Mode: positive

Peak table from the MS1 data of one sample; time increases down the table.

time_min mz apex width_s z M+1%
17.39 698.644 4.5e1 7 - -
17.39 480.447 3.2e1 7 - -
17.39 598.521 2.8e1 3 - -
17.39 504.454 2.3e1 7 - -
17.39 102.094 2.3e1 7 - -
17.40 508.493 4.6e1 6 - -
17.40 763.547 3.1e1 4 - -
17.40 466.422 2.0e1 5 - -
17.41 545.477 3.6e1 4 - -
17.41 129.993 2.4e1 4 - -
17.41 493.449 1.9e1 4 - -
17.42 663.668 6.0e1 6 - -
17.42 549.519 5.4e1 11 - -
17.42 599.537 4.6e1 8 - -
17.42 722.693 4.2e1 5 - -
17.42 697.651 3.8e1 10 - -
17.42 555.557 3.8e1 3 - -
17.42 393.315 2.1e1 8 - -
17.42 782.753 1.8e1 5 - -
17.42 514.433 1.6e1 3 - -
17.43 686.647 5.4e1 8 - -
17.43 629.573 5.3e1 18 - -
17.43 736.699 4.9e1 4 - -
17.43 542.562 4.2e1 11 - -
17.43 273.166 3.7e1 8 - -
17.43 521.484 3.6e1 6 - -
17.43 713.663 2.4e1 9 - -
17.43 571.609 1.9e1 5 - -
17.43 773.648 1.8e1 3 - -
17.44 510.503 5.1e1 14 - -
17.44 765.531 3.2e1 6 - -
17.44 507.472 2.9e1 9 - -
17.44 489.415 2.3e1 4 - -
17.45 524.514 5.7e1 4 - -
17.45 478.436 1.8e1 13 - -
17.45 753.676 1.8e1 8 - -
17.45 498.510 3.6e1 5 - -
17.45 511.493 2.9e1 3 - -
17.45 519.471 2.8e1 8 - -
17.45 763.532 2.7e1 4 - -
17.45 371.288 2.4e1 3 - -
17.45 750.758 2.3e1 5 - -
17.46 537.519 5.4e1 11 - -
17.46 601.537 5.2e1 4 - -
17.46 587.533 5.0e1 6 - -
17.46 732.737 4.2e1 6 - -
17.46 495.475 3.1e1 6 - -
17.46 450.396 1.6e1 4 - -
17.47 532.484 4.5e1 6 - -
17.47 522.511 4.4e1 5 - -
17.47 313.241 2.8e1 4 - -
17.47 415.310 2.0e1 5 - -
17.47 516.438 2.0e1 8 - -
17.47 341.273 1.6e1 3 - -
17.48 629.581 5.8e1 7 - -
17.48 654.616 5.3e1 8 - -
17.48 587.526 4.9e1 5 - -
17.48 720.686 4.9e1 4 - -
17.48 525.510 4.1e1 3 - -
17.48 494.469 2.8e1 6 - -
17.48 505.446 2.7e1 4 - -
17.48 304.979 1.7e1 9 - -
17.49 700.649 5.4e1 5 - -
17.49 560.513 5.3e1 5 - -
17.49 496.479 3.7e1 10 - -
17.49 665.555 2.5e1 4 - -
17.49 466.437 2.4e1 5 - -
17.49 408.368 2.1e1 6 - -
17.50 682.657 5.5e1 5 - -
17.50 599.522 3.9e1 5 - -
17.50 598.631 3.6e1 5 - -
17.50 399.314 3.1e1 6 - -
17.50 484.485 2.4e1 4 - -
17.50 528.434 2.0e1 5 - -
17.50 769.732 1.4e1 3 - -
17.50 659.626 6.0e1 3 - -
17.50 524.524 5.0e1 3 - -
17.50 613.532 4.0e1 4 - -
17.50 703.666 3.8e1 4 - -
17.50 528.556 2.8e1 6 - -
17.50 380.340 1.9e1 7 - -
17.51 738.703 3.3e1 5 - -
17.51 685.444 3.1e1 7 - -
17.51 441.310 1.8e1 6 - -
17.51 465.412 1.4e1 6 - -
17.52 643.585 4.9e1 7 - -
17.52 698.660 4.8e1 9 - -
17.52 657.615 4.2e1 3 - -
17.52 744.683 3.7e1 7 - -
17.52 726.680 3.6e1 3 - -
17.52 443.326 3.4e1 4 - -
17.53 561.521 5.8e1 13 - -
17.53 677.671 5.6e1 11 - -
17.53 764.554 5.0e1 5 - -
17.53 537.512 3.9e1 5 - -
17.53 533.490 3.4e1 7 - -
17.53 491.438 2.2e1 5 - -
17.54 563.538 5.6e1 10 - -
17.54 614.569 5.6e1 4 - -
17.54 575.521 5.4e1 11 - -
17.54 629.573 5.2e1 7 - -
17.54 570.595 3.5e1 19 - -
17.54 469.422 2.4e1 5 - -
17.54 774.738 2.2e1 4 - -
17.54 513.417 2.0e1 6 - -
17.55 574.525 5.6e1 5 - -
17.55 628.575 5.4e1 15 - -
17.55 522.505 4.8e1 6 - -
17.55 493.458 3.0e1 9 - -
17.55 498.502 2.3e1 5 - -
17.55 514.548 2.1e1 6 - -
17.55 611.514 1.9e1 6 - -
17.56 524.514 5.7e1 4 - -
17.56 585.508 3.6e1 5 - -
17.56 494.478 2.8e1 7 - -
17.56 504.459 1.9e1 7 - -
17.56 706.695 6.1e1 5 - -
17.56 723.717 3.1e1 6 - -
17.56 711.649 3.0e1 4 - -
17.56 509.490 2.7e1 6 - -
17.56 408.355 1.4e1 4 - -
17.56 421.347 1.3e1 3 - -
17.57 565.557 5.3e1 3 - -
17.57 612.541 3.1e1 3 - -
17.57 261.136 1.7e1 6 - -
17.58 548.522 5.6e1 7 - -
17.58 599.523 4.3e1 3 - -
17.58 657.611 4.0e1 4 - -
17.58 573.513 3.7e1 3 - -
17.58 167.157 3.5e1 3 - -
17.58 415.304 1.8e1 4 - -
17.59 385.296 3.6e1 10 - -
17.59 584.615 3.5e1 6 - -
17.59 506.476 3.0e1 4 - -
17.59 765.730 2.0e1 7 - -
17.60 673.624 5.1e1 4 - -
17.60 401.945 2.0e1 5 - -
17.60 391.291 1.4e1 5 - -
17.61 675.648 5.4e1 4 - -
17.61 553.539 5.0e1 5 - -
17.61 547.497 3.5e1 3 - -
17.61 527.537 2.6e1 3 - -
17.61 757.684 2.4e1 3 - -
17.61 217.110 2.4e1 4 - -
17.61 116.107 2.2e1 3 - -
17.61 736.529 1.6e1 4 - -
17.61 763.518 1.5e1 4 - -
17.61 158.967 5.8e1 14 - -
17.61 696.676 5.4e1 5 - -
17.61 339.353 2.1e1 3 - -
17.61 751.716 1.9e1 4 - -
17.62 430.925 5.8e1 6 - -
17.62 469.925 3.1e1 7 - -
17.63 524.527 4.8e1 5 - -
17.63 572.512 4.6e1 4 - -
17.63 560.522 4.2e1 6 - -
17.63 532.486 4.1e1 5 - -
17.63 561.523 4.0e1 5 - -
17.63 362.932 3.1e1 8 - -
17.63 485.382 1.7e1 6 - -
17.64 712.669 4.7e1 7 - -
17.64 782.711 2.4e1 4 - -
17.65 685.647 3.8e1 6 - -
17.65 533.480 3.6e1 4 - -
17.65 719.566 3.1e1 4 - -
17.65 530.845 1.7e1 4 - -
17.65 605.924 1.4e1 7 - -
17.65 828.755 1.1e1 4 - -
17.66 659.633 5.8e1 4 - -
17.66 615.565 5.8e1 7 - -
17.66 586.530 5.1e1 19 - -
17.66 669.613 4.3e1 4 - -
17.66 197.978 1.7e1 7 - -
17.66 637.653 5.3e1 8 - -
17.66 673.633 5.3e1 8 - -
17.66 714.671 5.1e1 3 - -
17.66 571.481 4.0e1 8 - -
17.66 745.696 2.9e1 4 - -
17.66 566.903 2.3e1 5 - -
17.66 575.406 2.0e1 6 - -
17.67 697.639 5.5e1 8 - -
17.67 537.512 4.9e1 5 - -
17.67 738.695 3.8e1 6 - -
17.67 726.703 3.0e1 6 - -
17.67 528.556 2.4e1 5 - -
17.67 102.092 2.0e1 7 - -
17.68 598.534 3.9e1 4 - -
17.68 764.738 2.8e1 5 - -
17.69 702.680 6.1e1 4 - -
17.69 671.631 4.7e1 4 - -
17.69 546.507 4.3e1 16 - -
17.69 518.463 3.3e1 5 - -
17.69 494.467 2.5e1 3 - -
17.69 443.331 2.0e1 4 - -
17.69 499.399 8.9e0 4 - -
17.70 614.568 5.9e1 4 - -
17.70 656.606 5.5e1 7 - -
17.70 539.532 4.5e1 17 - -
17.70 525.526 4.0e1 4 - -
17.70 506.465 3.2e1 4 - -
17.71 637.639 5.9e1 3 - -
17.71 642.600 4.9e1 11 - -
17.71 685.631 4.9e1 4 - -
17.71 583.600 4.5e1 5 - -
17.71 598.633 3.8e1 6 - -
17.71 129.991 3.3e1 11 - -
17.71 751.505 2.5e1 3 - -
17.71 569.473 2.2e1 6 - -
17.71 459.306 1.5e1 5 - -
17.71 136.022 1.4e1 11 - -
17.71 135.007 1.3e1 4 - -
17.72 659.617 6.1e1 5 - -
17.72 601.542 6.1e1 8 - -
17.72 549.514 5.0e1 6 - -
17.72 720.708 5.0e1 3 - -
17.72 743.683 3.1e1 7 - -
17.72 543.460 2.8e1 5 - -
17.72 708.520 2.5e1 5 - -
17.72 752.519 2.4e1 3 - -
17.72 640.692 2.1e1 4 - -
17.72 683.629 4.9e1 4 - -
17.72 521.483 3.8e1 13 - -
17.72 507.467 3.3e1 3 - -
17.72 758.758 3.3e1 5 - -
17.72 408.363 1.8e1 4 - -
17.72 447.377 1.3e1 4 - -
17.73 651.667 5.7e1 5 - -
17.73 561.508 5.0e1 5 - -
17.73 723.638 3.1e1 9 - -
17.73 509.493 2.8e1 10 - -
17.73 747.559 2.3e1 4 - -
17.73 273.171 2.3e1 9 - -
17.73 491.429 2.3e1 5 - -
17.73 745.644 2.0e1 4 - -
17.74 628.579 5.7e1 4 - -
17.74 670.627 5.4e1 2 - -
17.74 710.667 5.2e1 10 - -
17.74 537.520 5.1e1 14 - -
17.74 522.499 4.9e1 13 - -
17.74 744.730 4.1e1 5 - -
17.74 145.985 2.9e1 6 - -
17.74 478.431 2.6e1 4 - -
17.74 124.089 1.9e1 7 - -
17.74 542.448 1.8e1 7 - -
17.75 704.701 6.0e1 4 - -
17.75 586.526 5.3e1 3 - -
17.75 533.477 4.2e1 4 - -
17.75 399.319 2.2e1 5 - -
17.75 766.742 2.1e1 3 - -
17.76 657.605 5.8e1 3 - -
17.76 698.650 5.6e1 4 - -
17.76 534.502 4.8e1 14 - -
17.76 699.632 4.5e1 3 - -
17.76 158.963 3.9e1 4 - -
17.76 508.484 3.7e1 7 - -
17.76 663.479 3.3e1 4 1 57
17.76 391.283 2.0e1 3 - -
17.77 526.540 5.7e1 3 - -
17.77 675.652 5.4e1 3 - -
17.77 559.497 5.4e1 3 - -
17.77 698.663 4.7e1 4 - -
17.77 401.294 3.8e1 7 - -
17.77 518.457 3.6e1 5 - -
17.77 498.498 2.5e1 8 - -
17.77 787.650 1.3e1 4 - -
17.77 573.513 5.1e1 6 - -
17.77 520.483 4.2e1 8 - -
17.77 712.668 4.1e1 3 - -
17.77 493.449 3.2e1 3 - -
17.77 100.114 1.7e1 5 - -
17.77 461.388 1.6e1 3 - -
17.78 671.614 5.7e1 6 - -
17.78 628.567 5.2e1 2 - -
17.78 670.621 5.0e1 4 - -
17.82 265.876 6.1e1 2 - -
17.83 178.992 4.0e1 4 - -
17.83 246.870 3.9e1 4 - -
17.83 359.813 3.3e1 6 - -
17.83 137.990 3.2e1 3 - -
17.83 476.718 2.3e1 5 - -
17.83 229.863 1.9e1 5 - -
17.83 548.663 1.8e1 3 - -
17.84 114.974 3.5e1 3 - -
17.84 124.959 3.0e1 6 - -
17.84 127.967 2.6e1 9 - -
17.84 204.972 1.3e1 4 - -
17.85 130.012 1.3e1 4 - -
17.86 126.964 3.4e1 4 - -
17.86 491.709 2.4e1 3 - -
17.87 458.736 2.7e1 5 - -
17.88 313.815 5.9e1 3 - -
17.88 425.762 3.4e1 4 - -
17.88 125.969 2.8e1 2 - -
17.89 274.870 6.0e1 4 - -
17.89 133.930 5.4e1 3 - -
17.89 429.734 2.2e1 3 - -
17.89 284.837 1.8e1 3 - -
17.90 427.756 1.3e1 4 - -
17.90 176.927 1.0e1 4 - -
17.91 126.964 3.0e1 9 - -
17.91 271.895 2.7e1 6 - -
17.91 379.784 1.2e1 5 - -
17.91 112.522 1.2e1 7 - -
17.92 117.937 3.5e1 2 - -
17.92 163.991 2.4e1 4 - -
17.93 434.724 2.2e1 6 - -
17.93 391.785 1.8e1 4 - -
17.93 361.793 1.0e1 5 - -
17.93 113.014 9.3e0 10 - -
17.94 169.982 6.1e1 15 - -
17.94 153.984 2.7e1 5 - -
17.94 301.899 2.6e1 5 - -
17.94 156.973 4.9e1 13 - -
17.94 282.908 2.8e1 4 - -
17.94 260.874 2.4e1 4 - -
17.94 421.798 2.2e1 3 - -
17.94 187.960 1.8e1 8 - -
17.95 304.896 4.3e1 13 - -
17.95 172.959 2.7e1 3 - -
17.95 377.790 1.3e1 5 - -
17.95 186.423 7.1e0 6 - -
17.96 110.521 4.0e1 13 - -
17.96 144.982 3.0e1 4 - -
17.97 126.960 3.0e1 5 - -
17.97 127.458 1.6e1 11 - -
17.97 102.014 1.0e1 4 - -
17.98 145.935 4.5e1 5 - -
17.99 512.827 3.7e1 11 - -
17.99 318.796 2.6e1 6 - -
17.99 525.720 2.0e1 8 - -
17.99 136.461 1.7e1 7 - -
17.99 103.957 9.0e0 6 - -
17.99 149.958 5.0e1 6 - -
17.99 262.858 4.2e1 10 - -
17.99 176.977 1.7e1 5 - -
17.99 302.888 1.2e1 5 - -
18.00 112.959 5.5e1 9 - -
18.00 115.972 3.6e1 10 - -
18.00 144.986 3.3e1 5 - -
18.00 146.977 2.2e1 11 - -
18.00 185.917 1.7e1 6 - -
18.00 482.702 7.1e0 4 - -
18.01 149.952 4.8e1 5 - -
18.01 145.937 4.7e1 8 - -
18.01 296.845 1.2e1 4 - -
18.02 256.892 3.3e1 5 - -
18.02 138.997 2.1e1 2 - -
18.02 334.786 1.0e1 4 - -
18.03 420.799 1.4e1 5 - -
18.04 494.812 2.0e1 4 - -
18.04 105.960 8.9e0 8 - -
18.05 480.727 3.6e1 8 - -
18.05 131.973 2.6e1 8 - -
18.05 140.997 1.5e1 3 - -
18.05 109.021 1.4e1 10 - -
18.05 296.841 1.1e1 3 - -
18.05 491.730 9.1e0 3 - -
18.05 156.002 2.1e1 3 - -
18.05 299.915 1.9e1 10 - -
18.05 148.469 8.1e0 6 - -
18.06 171.993 4.9e1 4 - -
18.06 180.993 1.8e1 6 - -
18.06 144.990 1.8e1 3 - -
18.06 238.376 1.7e1 11 - -
18.06 358.802 9.0e0 5 - -
18.07 642.641 1.2e1 7 - -
18.07 108.963 1.1e1 5 - -
18.07 155.967 8.1e0 3 - -
18.08 259.896 5.1e1 10 - -
18.09 244.876 2.7e1 5 - -
18.09 151.952 7.1e0 4 - -
18.10 217.861 2.3e1 13 - -
18.10 103.957 1.3e1 4 - -
18.10 289.907 9.1e0 4 - -
18.10 316.807 9.1e0 4 - -
18.10 117.940 3.1e1 5 - -
18.10 138.992 1.8e1 5 - -
18.11 256.891 2.8e1 4 - -
18.11 144.983 1.8e1 4 - -
18.12 597.653 1.6e1 7 - -
18.12 131.934 1.4e1 5 - -
18.12 102.093 1.3e1 4 - -
18.12 293.860 1.1e1 3 - -
18.12 365.802 1.1e1 3 - -
18.12 111.520 9.1e0 11 - -
18.12 151.952 7.1e0 4 - -
18.13 156.968 1.9e1 3 - -
18.13 109.025 9.6e0 4 - -
18.13 100.932 9.1e0 4 - -
18.13 271.885 8.1e0 4 - -
18.14 509.733 2.7e1 3 - -
18.14 149.961 1.6e1 5 - -
18.14 409.783 1.2e1 6 - -
18.14 181.000 1.0e1 4 - -
18.15 276.900 3.0e1 5 - -
18.15 169.985 1.9e1 4 - -
18.15 160.969 1.3e1 6 - -
18.15 245.866 9.1e0 7 - -
18.16 480.715 2.6e1 8 - -
18.16 100.511 2.3e1 7 - -
